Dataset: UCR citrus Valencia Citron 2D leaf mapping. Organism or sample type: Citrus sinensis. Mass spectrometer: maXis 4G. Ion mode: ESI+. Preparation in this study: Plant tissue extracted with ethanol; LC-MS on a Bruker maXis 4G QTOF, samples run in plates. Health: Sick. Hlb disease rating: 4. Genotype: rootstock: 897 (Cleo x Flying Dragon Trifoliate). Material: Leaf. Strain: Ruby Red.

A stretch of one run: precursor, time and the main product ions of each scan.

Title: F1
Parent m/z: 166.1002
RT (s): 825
mass/charge	Relative (%)
82.945	9.1
107.966	5.8
111.054	4.5
123.091	5.6
124.087	73.2
125.083	27.8
125.970	4.0
126.069	6.3
126.087	6.1
138.061	7.6
140.041	7.8
147.957	5.1
148.086	10.9
149.080	4.8
166.098	100.0

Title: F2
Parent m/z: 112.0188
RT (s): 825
mass/charge	Relative (%)
79.001	30.2
82.053	10.3
88.006	40.1
89.001	12.1
97.011	100.0
98.007	96.6
101.012	19.4
104.951	9.1
106.016	29.3
107.014	35.4
109.021	39.7
110.015	31.0

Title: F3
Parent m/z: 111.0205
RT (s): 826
mass/charge	Relative (%)
79.996	11.6
83.068	17.6
88.004	50.8
89.002	10.8
93.041	10.4
97.011	100.0
98.007	32.0
106.016	35.2
107.012	11.2
109.019	47.6
111.023	22.8

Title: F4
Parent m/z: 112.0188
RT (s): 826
mass/charge	Relative (%)
78.999	10.4
88.007	32.5
89.002	14.9
90.000	10.4
97.010	77.9
98.008	45.0
100.013	21.7
101.009	11.2
106.014	100.0
106.045	7.6
106.064	11.6
106.112	5.2
107.011	11.2
109.017	64.6
110.018	63.0

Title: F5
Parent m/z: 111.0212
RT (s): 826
mass/charge	Relative (%)
88.005	85.9
89.004	11.1
97.010	100.0
98.005	20.8
100.013	22.5
101.849	9.4
106.014	17.9
109.016	15.7
111.018	10.6

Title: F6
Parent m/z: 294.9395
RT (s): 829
mass/charge	Relative (%)
83.083	8.8
87.044	10.9
90.977	31.4
123.077	10.5
123.116	10.5
137.055	10.5
147.092	10.9
156.000	8.8
158.967	53.1
160.033	10.0
184.894	15.5
200.069	9.2
207.085	16.7
221.118	8.8
226.953	100.0
254.120	10.9
254.283	18.8
254.936	8.8
265.105	10.5
272.110	9.2
293.141	14.2
293.214	15.1

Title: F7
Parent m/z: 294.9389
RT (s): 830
mass/charge	Relative (%)
90.979	96.1
111.116	10.6
123.041	16.3
128.148	8.7
143.073	19.2
153.050	10.6
158.965	82.7
165.163	12.5
172.088	17.3
176.970	9.6
204.089	14.9
204.167	12.5
225.032	9.1
226.951	100.0
228.937	13.0
235.140	21.6
241.132	12.0
270.975	12.0
279.172	14.4
284.067	9.6
293.154	15.4
293.206	19.2

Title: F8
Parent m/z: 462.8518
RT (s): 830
mass/charge	Relative (%)
80.974	17.6
81.057	8.5
90.979	74.4
107.967	22.6
109.103	9.5
140.976	9.0
158.963	89.0
160.971	11.6
179.925	11.6
187.001	12.1
191.030	9.5
226.949	100.0
234.890	9.5
292.066	12.6
326.875	9.5
326.898	12.6
343.959	10.1
415.082	9.5
418.968	12.6
442.323	16.1
460.873	10.6
461.249	14.1

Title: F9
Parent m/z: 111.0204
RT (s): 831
mass/charge	Relative (%)
88.005	37.9
97.009	100.0
98.007	15.9
105.994	6.1
106.015	73.7
109.012	7.8
111.018	22.0

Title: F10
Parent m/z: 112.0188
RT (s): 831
mass/charge	Relative (%)
79.000	13.0
88.005	37.7
89.002	32.5
97.009	91.4
97.928	14.7
98.004	10.0
100.015	8.7
105.984	9.5
105.997	15.6
106.015	100.0
107.009	15.1
110.017	24.7
112.017	13.9

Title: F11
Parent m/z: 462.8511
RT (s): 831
mass/charge	Relative (%)
86.090	10.3
90.974	38.3
115.066	12.6
115.967	9.6
122.980	9.2
158.964	72.4
159.971	8.4
177.050	10.3
190.982	12.3
199.997	8.4
206.869	8.8
208.996	9.2
226.953	100.0
254.984	9.6
258.920	8.8
262.802	8.4
283.823	8.8
294.938	26.0
294.991	11.5
296.866	8.8
326.887	13.8
436.990	8.8

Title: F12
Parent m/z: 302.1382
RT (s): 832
mass/charge	Relative (%)
80.947	8.9
82.940	9.8
90.978	25.7
106.085	13.1
127.103	16.4
147.088	12.2
184.892	12.2
185.885	8.9
207.993	8.9
216.113	8.9
234.903	7.9
238.101	13.1
242.991	9.8
246.091	10.7
253.912	13.5
261.980	10.7
273.004	7.5
283.182	9.3
293.932	11.2
300.149	8.9
300.171	8.9
302.137	100.0

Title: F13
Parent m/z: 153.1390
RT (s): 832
mass/charge	Relative (%)
85.076	8.1
97.010	8.8
110.071	5.1
111.058	6.3
111.093	11.9
113.091	6.3
135.059	6.6
153.141	100.0

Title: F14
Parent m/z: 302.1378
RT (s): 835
mass/charge	Relative (%)
82.945	9.9
96.927	21.7
145.102	11.3
148.986	6.9
158.965	9.4
177.104	11.8
203.074	6.4
216.925	10.8
229.107	9.4
233.895	12.8
247.885	5.9
257.186	6.9
258.823	8.9
261.135	13.3
299.115	10.3
300.132	9.4
302.135	100.0

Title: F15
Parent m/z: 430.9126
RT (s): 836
mass/charge	Relative (%)
90.977	44.7
158.958	20.1
159.014	9.9
159.061	8.3
163.111	10.6
190.904	10.2
208.917	11.7
226.951	100.0
243.948	9.9
245.083	8.7
294.940	8.3
308.894	8.7
310.957	9.5
362.842	12.1
362.924	15.1
363.127	14.8
365.099	14.0
390.293	9.5
405.966	9.9
428.755	16.7
429.179	10.2
429.215	11.0

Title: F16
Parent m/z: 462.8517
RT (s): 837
mass/charge	Relative (%)
82.946	7.8
90.976	36.7
135.001	9.1
147.017	7.1
158.963	46.8
172.915	6.8
185.036	10.4
190.922	6.5
202.049	6.5
212.084	7.1
226.061	5.5
226.953	100.0
256.965	12.3
258.997	6.5
268.956	10.4
336.980	9.4
344.868	7.1
380.717	14.3
397.039	5.8
398.745	8.1
438.991	6.2
461.304	11.7

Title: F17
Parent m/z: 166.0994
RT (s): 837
mass/charge	Relative (%)
80.948	10.1
81.042	5.2
82.064	7.2
107.060	3.4
109.039	5.6
109.075	9.9
123.063	6.5
123.091	4.9
124.085	25.6
125.079	4.0
125.093	7.2
126.072	10.8
130.990	4.3
139.022	11.2
148.087	5.2
166.102	100.0

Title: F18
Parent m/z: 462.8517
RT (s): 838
mass/charge	Relative (%)
80.949	16.2
82.947	13.4
90.975	43.0
158.964	32.4
164.916	7.0
177.023	11.6
226.924	5.3
226.952	100.0
229.069	7.7
258.891	8.8
265.948	7.7
268.956	6.3
282.789	6.3
290.969	6.3
292.956	8.1
294.937	6.3
326.124	6.3
326.870	9.2
370.935	6.3
428.232	9.2
460.026	6.3
460.308	7.7

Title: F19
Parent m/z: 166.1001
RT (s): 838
mass/charge	Relative (%)
82.948	3.5
83.065	11.5
108.081	6.1
109.075	9.4
124.087	38.6
125.077	15.7
126.098	5.6
148.084	7.3
149.088	13.1
150.053	4.2
166.100	100.0

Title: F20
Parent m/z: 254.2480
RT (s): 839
mass/charge	Relative (%)
83.087	10.4
109.067	8.1
115.965	7.2
184.908	18.0
186.192	14.0
186.868	8.6
211.947	10.4
212.214	9.9
212.245	10.4
230.867	9.5
254.251	100.0

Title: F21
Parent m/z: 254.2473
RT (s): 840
mass/charge	Relative (%)
85.063	8.9
101.068	7.6
115.962	5.4
184.088	9.4
184.890	21.0
187.061	7.6
187.124	9.4
193.104	10.3
207.122	12.5
212.213	8.5
212.242	15.2
254.244	100.0

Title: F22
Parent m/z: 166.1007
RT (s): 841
mass/charge	Relative (%)
80.950	21.0
84.082	6.3
107.061	5.1
108.046	5.4
124.086	50.0
125.077	24.6
126.076	5.6
148.086	4.9
150.072	8.1
166.098	100.0

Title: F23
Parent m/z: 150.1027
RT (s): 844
mass/charge	Relative (%)
80.949	8.5
82.946	14.9
95.048	10.9
109.073	13.4
110.085	12.9
111.058	15.4
124.073	14.9
150.106	100.0

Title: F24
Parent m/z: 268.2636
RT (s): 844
mass/charge	Relative (%)
89.088	31.1
90.980	32.8
111.115	100.0
125.132	68.9
135.007	62.3
137.987	31.1
154.090	24.6
184.896	29.5
198.996	27.9
208.073	36.1
223.979	21.3
226.212	19.7
226.251	44.3
227.244	37.7
239.208	29.5
254.128	32.8
261.890	29.5

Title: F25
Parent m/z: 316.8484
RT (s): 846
mass/charge	Relative (%)
80.948	100.0
82.924	12.9
82.945	26.4
90.977	43.8
107.965	19.4
121.087	12.4
124.087	14.9
148.939	26.9
149.062	13.4
152.084	12.4
169.956	10.9
182.895	15.4
192.023	11.9
233.924	13.9
249.922	13.9
269.881	18.4
273.140	13.9
289.885	13.9
301.145	12.4
315.022	14.9
315.119	21.4
315.191	15.9

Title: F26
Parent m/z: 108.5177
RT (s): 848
mass/charge	Relative (%)
91.056	54.1
97.006	100.0

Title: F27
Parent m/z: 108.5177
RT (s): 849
mass/charge	Relative (%)
99.512	100.0

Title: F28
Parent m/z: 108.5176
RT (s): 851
mass/charge	Relative (%)
80.940	75.0
98.950	100.0

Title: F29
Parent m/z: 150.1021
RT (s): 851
mass/charge	Relative (%)
80.948	19.3
83.063	13.1
106.016	9.7
109.075	7.2
111.077	11.0
123.966	4.1
124.086	21.4
132.094	5.5
133.065	6.5
150.101	100.0

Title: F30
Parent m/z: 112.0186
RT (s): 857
mass/charge	Relative (%)
79.997	8.2
88.004	40.4
89.000	5.5
90.008	15.3
97.010	100.0
98.006	30.6
100.017	9.0
105.997	9.8
106.016	31.4
107.014	19.2
109.018	22.0

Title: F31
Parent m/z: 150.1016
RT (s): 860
mass/charge	Relative (%)
80.950	15.9
82.067	12.5
82.944	6.6
109.088	6.9
110.090	8.3
111.064	11.4
123.061	4.2
124.083	10.0
133.074	6.9
150.104	100.0

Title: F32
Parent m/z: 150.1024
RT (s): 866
mass/charge	Relative (%)
97.011	5.7
109.073	8.1
110.075	9.5
111.093	5.0
133.079	13.6
134.070	4.8
135.068	4.3
150.104	100.0

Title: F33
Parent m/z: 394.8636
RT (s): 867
mass/charge	Relative (%)
90.976	62.1
107.964	5.9
158.966	43.4
181.156	8.5
188.913	8.5
198.970	11.8
202.058	8.5
226.952	100.0
260.053	11.4
262.022	7.4
282.826	10.3
301.101	6.2
324.975	8.8
326.944	9.2
329.161	12.1
340.239	6.6
349.022	6.6
362.945	6.6
392.254	12.9
393.171	9.9
393.209	32.0
393.299	16.2

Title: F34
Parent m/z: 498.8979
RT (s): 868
mass/charge	Relative (%)
90.975	33.8
158.962	43.1
172.094	8.8
181.940	11.5
184.889	20.0
218.917	15.0
226.953	100.0
227.955	15.8
243.932	9.6
254.275	10.8
264.967	8.8
288.002	12.3
294.939	10.4
353.017	8.8
358.785	8.8
360.831	9.6
362.932	18.5
399.247	9.6
430.914	15.8
434.017	10.0
495.564	8.8
496.481	12.7

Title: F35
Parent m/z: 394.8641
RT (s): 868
mass/charge	Relative (%)
90.978	60.1
107.968	10.1
115.965	8.4
120.981	15.6
138.048	10.5
158.964	59.2
160.951	9.2
184.892	13.0
191.011	11.8
208.888	9.2
226.951	100.0
228.960	8.8
282.822	8.8
325.246	8.8
333.986	12.2
337.095	16.8
347.268	13.0
356.982	10.5
379.324	18.1
392.959	8.8
393.210	21.9
393.271	18.1

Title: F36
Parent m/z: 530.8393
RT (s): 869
mass/charge	Relative (%)
90.977	40.1
104.008	7.8
140.067	10.0
158.019	7.1
158.964	38.4
159.967	5.9
184.888	10.5
200.952	7.1
226.905	5.6
226.949	100.0
232.791	5.9
256.963	5.4
279.234	8.3
292.162	6.8
328.891	5.9
393.305	8.3
394.904	7.3
397.811	6.8
446.200	6.8
448.713	7.6
460.872	6.1
529.005	5.9

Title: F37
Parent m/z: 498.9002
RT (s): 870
mass/charge	Relative (%)
90.977	19.7
158.964	72.5
184.889	23.5
216.926	9.8
226.952	100.0
227.954	12.0
230.155	6.0
294.937	8.4
295.096	6.2
352.808	5.4
362.888	6.8
362.927	30.3
383.062	5.6
388.851	5.8
410.994	6.6
416.998	5.6
429.026	9.2
430.914	7.2
455.842	7.6
459.011	6.8
481.194	5.4
496.547	9.2

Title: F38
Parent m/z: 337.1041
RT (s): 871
mass/charge	Relative (%)
80.952	2.0
90.978	4.4
97.064	2.1
135.002	2.1
153.978	1.7
158.964	5.2
161.088	1.8
174.049	3.0
176.029	3.0
182.889	2.1
184.892	2.3
200.950	5.2
201.007	2.0
248.976	1.9
254.118	2.7
258.234	1.6
268.981	3.4
269.871	4.8
279.144	1.6
298.150	1.8
335.168	2.9
337.103	100.0

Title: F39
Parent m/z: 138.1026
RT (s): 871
mass/charge	Relative (%)
116.971	5.5
120.965	3.6
121.956	3.2
123.082	4.9
138.101	100.0

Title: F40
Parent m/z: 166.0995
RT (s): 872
mass/charge	Relative (%)
83.064	19.0
89.040	16.2
107.965	11.3
108.037	9.7
109.073	10.9
109.101	7.7
110.059	8.5
119.937	9.3
123.076	8.5
123.089	11.7
124.085	100.0
125.080	26.3
125.108	6.1
126.104	9.3
126.116	9.3
132.067	11.7
148.084	22.7

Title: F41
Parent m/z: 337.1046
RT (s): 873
mass/charge	Relative (%)
82.946	5.1
90.978	9.9
135.106	6.7
172.024	4.3
200.983	5.3
203.067	4.8
209.075	3.7
226.095	6.4
248.970	5.6
249.069	4.5
292.151	5.6
294.084	9.1
294.317	5.9
295.163	3.7
296.326	9.4
335.149	4.3
335.222	4.5
335.297	5.9
337.106	100.0

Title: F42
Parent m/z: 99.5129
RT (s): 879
mass/charge	Relative (%)
88.006	14.1
97.010	100.0
98.008	6.5

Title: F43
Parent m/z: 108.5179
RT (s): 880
mass/charge	Relative (%)
86.008	7.3
87.004	60.0
88.005	4.4
89.007	10.3
95.013	14.3
96.011	40.5
97.010	27.8
98.014	100.0
99.016	4.1
99.950	8.3
100.014	4.4
105.014	9.0
106.011	10.6

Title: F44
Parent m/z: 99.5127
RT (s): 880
mass/charge	Relative (%)
78.999	4.4
87.005	7.3
88.004	27.5
89.001	9.5
92.950	4.7
96.010	10.5
97.010	100.0
98.008	20.5

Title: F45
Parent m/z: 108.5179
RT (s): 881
mass/charge	Relative (%)
77.998	12.7
79.995	5.6
86.009	14.9
87.005	100.0
88.935	6.6
89.903	4.9
91.000	4.6
95.032	9.6
95.978	5.2
96.010	92.6
96.078	5.2
97.008	14.4
97.953	7.6
97.989	4.9
98.013	78.5
104.033	5.6
105.016	17.3
106.010	7.8
107.018	21.2

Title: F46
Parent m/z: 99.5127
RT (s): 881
mass/charge	Relative (%)
87.004	16.1
88.005	38.6
89.003	8.0
96.011	9.2
97.010	100.0
98.008	23.2

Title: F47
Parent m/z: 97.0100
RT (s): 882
mass/charge	Relative (%)
86.944	32.4
87.003	100.0
88.003	29.6
90.950	16.7

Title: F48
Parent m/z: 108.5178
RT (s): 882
mass/charge	Relative (%)
77.996	4.1
86.007	7.5
87.005	100.0
96.010	97.9
97.008	6.1
98.013	38.4
99.011	6.4
99.947	4.2
105.014	4.6
106.017	4.9

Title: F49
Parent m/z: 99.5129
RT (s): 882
mass/charge	Relative (%)
74.939	6.6
79.001	8.3
87.005	53.9
88.005	39.5
88.023	5.1
88.995	5.3
90.944	6.3
92.930	4.4
93.004	5.4
96.011	45.6
97.009	100.0
98.007	7.5

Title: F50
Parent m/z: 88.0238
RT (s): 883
mass/charge	Relative (%)
74.937	13.8
78.003	22.4
86.007	100.0

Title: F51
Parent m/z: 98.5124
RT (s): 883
mass/charge	Relative (%)
77.998	4.7
87.005	100.0
88.003	22.8
89.002	9.7
90.014	6.6
92.949	5.4
95.011	6.8
95.973	4.8
96.009	95.6
97.008	23.5

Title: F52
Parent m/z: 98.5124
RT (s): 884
mass/charge	Relative (%)
78.001	6.2
79.000	4.8
86.008	4.3
87.004	100.0
90.948	10.6
95.010	6.4
96.009	79.2
97.010	24.9

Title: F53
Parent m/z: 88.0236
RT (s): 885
mass/charge	Relative (%)
77.997	100.0
84.071	37.5
85.112	30.0
86.007	72.5

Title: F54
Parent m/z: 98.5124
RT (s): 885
mass/charge	Relative (%)
78.001	6.5
86.006	4.2
87.004	100.0
90.947	11.0
95.013	6.3
96.009	80.5
97.010	10.7

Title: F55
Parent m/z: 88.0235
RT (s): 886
mass/charge	Relative (%)
77.001	12.8
77.962	5.1
77.999	20.3
78.101	4.3
82.994	6.1
85.972	7.5
86.006	100.0

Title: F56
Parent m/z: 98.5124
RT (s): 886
mass/charge	Relative (%)
78.000	8.9
86.008	11.3
87.005	88.2
88.006	8.2
95.013	6.1
96.010	100.0
97.009	4.2

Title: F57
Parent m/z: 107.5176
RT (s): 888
mass/charge	Relative (%)
85.967	11.4
86.008	100.0
86.028	11.7
87.005	47.3
90.951	7.6
95.011	43.2
95.107	13.3
96.011	29.9
97.951	10.2
104.015	10.6
105.009	9.9

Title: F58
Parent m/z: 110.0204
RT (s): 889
mass/charge	Relative (%)
77.999	7.9
86.007	5.5
87.005	100.0
96.010	84.5
97.010	5.6
98.014	6.6
99.013	31.4
105.016	6.9
110.020	9.7

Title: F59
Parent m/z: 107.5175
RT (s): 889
mass/charge	Relative (%)
77.004	14.7
77.999	16.0
86.007	100.0
87.005	60.4
88.006	6.2
89.963	6.2
95.014	36.0
95.037	15.6
96.010	28.4
97.017	12.9
98.014	18.7
104.017	14.2

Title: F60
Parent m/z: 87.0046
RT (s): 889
mass/charge	Relative (%)
77.003	38.5
85.007	100.0
87.003	50.8

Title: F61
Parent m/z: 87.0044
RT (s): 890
mass/charge	Relative (%)
77.002	40.5
87.004	100.0

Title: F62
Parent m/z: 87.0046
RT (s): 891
mass/charge	Relative (%)
74.937	59.3
77.002	100.0
87.003	50.0

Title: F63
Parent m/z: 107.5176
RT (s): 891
mass/charge	Relative (%)
76.987	8.1
77.001	28.3
81.999	9.4
85.008	11.4
86.007	100.0
87.003	23.4
89.940	6.8
93.018	8.8
95.014	19.2
96.008	13.4
97.002	11.4
97.958	10.1
98.011	12.1
99.014	9.4
104.004	8.8
